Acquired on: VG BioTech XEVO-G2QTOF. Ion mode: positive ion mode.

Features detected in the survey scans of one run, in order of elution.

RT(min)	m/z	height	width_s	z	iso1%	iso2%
6.64	91.505	1.3e2	2	-	-	-
6.64	158.000	3.8e2	4	-	-	-
6.64	365.140	3.2e2	4	-	-	-
6.64	293.209	2.0e2	1	-	-	-
6.64	139.111	1.7e2	4	-	-	-
6.64	102.034	1.6e2	2	-	-	-
6.64	469.269	1.3e2	3	-	-	-
6.65	533.223	3.9e2	2	-	-	-
6.65	186.953	1.7e2	4	-	-	-
6.65	143.038	1.5e2	3	-	-	-
6.66	183.137	1.6e2	2	-	-	-
6.66	110.020	3.9e2	2	-	-	-
6.66	184.987	3.0e2	5	-	-	-
6.66	130.049	1.8e2	2	-	-	-
6.66	553.231	1.7e2	1	-	-	-
6.66	153.126	3.4e2	4	-	-	-
6.66	182.960	2.0e2	1	-	-	-
6.67	126.969	1.2e2	5	-	-	-
6.67	130.008	3.0e2	5	-	-	-
6.67	836.435	1.3e2	2	-	-	-
6.68	110.017	2.8e2	2	-	-	-
6.68	199.168	1.6e2	2	-	-	-
6.68	128.954	1.2e2	5	-	-	-
6.68	147.931	2.6e2	2	-	-	-
6.68	197.155	1.6e2	2	-	-	-
6.68	535.230	1.5e2	2	-	-	-
6.68	130.005	2.1e2	4	-	-	-
6.69	453.261	1.5e2	4	-	-	-
6.69	787.304	1.2e2	1	-	-	-
6.69	142.123	1.2e2	4	-	-	-
6.70	111.520	3.0e2	3	-	-	-
6.70	89.505	1.6e2	2	-	-	-
6.71	255.208	2.0e2	4	-	-	-
6.71	102.012	1.7e2	4	-	-	-
6.71	308.090	1.6e2	4	-	-	-
6.71	156.992	1.4e2	5	-	-	-
6.71	169.087	3.4e2	6	-	-	-
6.74	273.219	1.8e2	4	-	-	-
6.75	90.506	2.3e2	6	-	-	-
6.75	195.993	1.6e2	7	-	-	-
